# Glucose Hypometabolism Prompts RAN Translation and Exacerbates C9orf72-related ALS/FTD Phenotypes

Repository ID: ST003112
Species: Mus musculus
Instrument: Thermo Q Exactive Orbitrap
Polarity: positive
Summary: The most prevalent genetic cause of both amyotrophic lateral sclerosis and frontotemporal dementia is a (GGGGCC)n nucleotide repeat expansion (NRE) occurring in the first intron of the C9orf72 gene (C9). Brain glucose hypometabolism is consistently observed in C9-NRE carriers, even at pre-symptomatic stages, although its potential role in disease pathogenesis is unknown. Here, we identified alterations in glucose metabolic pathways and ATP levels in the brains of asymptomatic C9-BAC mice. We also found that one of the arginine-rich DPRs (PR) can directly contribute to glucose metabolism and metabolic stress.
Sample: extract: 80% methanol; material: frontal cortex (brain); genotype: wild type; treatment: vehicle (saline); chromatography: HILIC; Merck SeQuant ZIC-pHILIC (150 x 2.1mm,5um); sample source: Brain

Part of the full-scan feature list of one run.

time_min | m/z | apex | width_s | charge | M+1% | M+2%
7.01 | 386.165 | 5.3e4 | 5 | - | - | -
7.01 | 184.096 | 5.0e4 | 13 | - | - | -
7.01 | 311.126 | 4.9e4 | 9 | - | - | -
7.01 | 201.159 | 4.6e4 | 11 | - | - | -
7.01 | 258.130 | 4.5e4 | 9 | - | - | -
7.03 | 154.072 | 5.1e4 | 9 | - | - | -
7.03 | 252.158 | 4.7e4 | 9 | - | - | -
7.05 | 138.042 | 4.1e5 | 13 | - | - | -
7.05 | 108.080 | 1.8e5 | 27 | - | - | -
7.05 | 374.163 | 1.3e5 | 6 | - | - | -
7.05 | 202.107 | 1.2e5 | 11 | - | - | -
7.05 | 228.195 | 3.7e4 | 14 | - | - | -
7.07 | 175.070 | 1.8e5 | 13 | - | - | -
7.07 | 137.040 | 1.6e5 | 16 | - | - | -
7.07 | 307.121 | 7.9e4 | 16 | - | - | -
7.07 | 278.170 | 6.2e4 | 6 | - | - | -
7.07 | 165.112 | 5.8e4 | 20 | - | - | -
7.07 | 324.090 | 4.8e4 | 9 | - | - | -
7.07 | 209.127 | 4.7e4 | 25 | - | - | -
7.07 | 131.089 | 3.5e4 | 9 | - | - | -
7.09 | 95.060 | 4.9e5 | 37 | - | - | -
7.09 | 264.165 | 5.2e4 | 9 | - | - | -
7.09 | 265.153 | 5.0e4 | 10 | - | - | -
7.09 | 134.117 | 4.9e4 | 16 | - | - | -
7.09 | 641.139 | 4.6e4 | 5 | - | - | -
7.09 | 270.147 | 2.9e4 | 12 | - | - | -
7.11 | 166.107 | 2.1e5 | 15 | - | - | -
7.11 | 278.195 | 9.6e4 | 11 | - | - | -
7.11 | 567.134 | 5.1e4 | 12 | - | - | -
7.14 | 155.044 | 2.5e5 | 22 | - | - | -
7.14 | 180.106 | 5.5e4 | 22 | - | - | -
7.14 | 76.039 | 4.4e4 | 9 | - | - | -
7.14 | 288.227 | 4.1e4 | 10 | - | - | -
7.16 | 268.111 | 1.8e5 | 12 | - | - | -
7.16 | 246.130 | 1.5e5 | 11 | - | - | -
7.16 | 172.024 | 9.5e4 | 14 | - | - | -
7.16 | 227.138 | 8.8e4 | 47 | - | - | -
7.16 | 147.080 | 7.5e4 | 17 | - | - | -
7.16 | 96.044 | 6.9e4 | 44 | - | - | -
7.16 | 174.123 | 6.3e4 | 11 | - | - | -
7.16 | 164.143 | 5.9e4 | 40 | - | - | -
7.16 | 505.123 | 4.2e4 | 5 | - | - | -
7.16 | 225.083 | 3.6e4 | 10 | - | - | -
7.16 | 266.132 | 3.0e4 | 10 | - | - | -
7.18 | 286.084 | 1.8e5 | 9 | 2 | 24 | -
7.18 | 73.039 | 1.8e5 | 15 | - | - | -
7.18 | 176.127 | 1.4e5 | 15 | - | - | -
7.18 | 445.115 | 9.3e4 | 11 | - | - | -
7.18 | 167.081 | 9.3e4 | 65 | - | - | -
7.18 | 203.102 | 8.6e4 | 12 | - | - | -
7.18 | 272.065 | 7.9e4 | 21 | - | - | -
7.18 | 172.558 | 6.9e4 | 5 | - | - | -
7.18 | 347.125 | 6.4e4 | 14 | - | - | -
7.18 | 180.044 | 5.1e4 | 19 | - | - | -
7.18 | 179.063 | 5.1e4 | 42 | - | - | -
7.18 | 127.061 | 4.8e4 | 13 | - | - | -
7.18 | 247.095 | 4.2e4 | 12 | - | - | -
7.18 | 256.088 | 3.8e4 | 7 | - | - | -
7.20 | 218.077 | 4.6e5 | 9 | - | - | -
7.20 | 288.114 | 2.9e5 | 14 | - | - | -
7.20 | 363.103 | 2.1e5 | 12 | - | - | -
7.20 | 146.164 | 1.4e5 | 14 | - | - | -
7.20 | 730.163 | 1.3e5 | 11 | 1 | 27 | -
7.20 | 210.088 | 8.8e4 | 7 | - | - | -
7.20 | 257.095 | 8.1e4 | 22 | - | - | -
7.20 | 123.091 | 7.8e4 | 75 | - | - | -
7.20 | 91.063 | 6.5e4 | 15 | - | - | -
7.20 | 136.111 | 5.9e4 | 18 | - | - | -
7.20 | 169.096 | 5.5e4 | 82 | - | - | -
7.22 | 344.158 | 9.1e4 | 16 | - | - | -
7.22 | 206.160 | 7.4e4 | 16 | - | - | -
7.22 | 274.142 | 6.3e4 | 33 | - | - | -
7.22 | 257.588 | 5.0e4 | 9 | - | - | -
7.22 | 178.129 | 3.6e4 | 11 | - | - | -
7.22 | 143.125 | 3.4e4 | 19 | - | - | -
7.22 | 165.136 | 3.3e4 | 12 | - | - | -
7.24 | 145.071 | 5.0e5 | 5 | - | - | -
7.24 | 155.064 | 1.8e5 | 11 | - | - | -
7.24 | 231.039 | 1.0e5 | 15 | - | - | -
7.24 | 133.080 | 8.3e4 | 12 | - | - | -
7.24 | 84.044 | 7.6e4 | 15 | - | - | -
7.24 | 139.017 | 6.2e4 | 12 | - | - | -
7.24 | 138.027 | 5.8e4 | 14 | - | - | -
7.24 | 163.073 | 5.3e4 | 6 | - | - | -
7.24 | 215.061 | 3.9e4 | 14 | - | - | -
7.26 | 116.070 | 4.9e5 | 14 | 1 | 7 | -
7.26 | 294.139 | 2.4e5 | 11 | 1 | 8 | -
7.26 | 125.070 | 2.2e5 | 108 | 1 | 7 | -
7.26 | 145.049 | 2.1e5 | 11 | - | - | -
7.26 | 133.078 | 1.5e5 | 17 | - | - | -
7.26 | 178.085 | 7.6e4 | 14 | - | - | -
7.26 | 172.169 | 6.4e4 | 63 | - | - | -
7.26 | 222.128 | 4.1e4 | 25 | - | - | -
7.26 | 155.094 | 4.0e4 | 12 | - | - | -
7.26 | 106.049 | 3.4e4 | 22 | - | - | -
7.26 | 453.142 | 3.3e4 | 10 | - | - | -
7.28 | 271.143 | 1.3e5 | 21 | - | - | -
7.28 | 234.155 | 9.2e4 | 21 | - | - | -
7.28 | 206.039 | 6.5e4 | 10 | - | - | -
7.28 | 85.039 | 5.9e4 | 9 | - | - | -
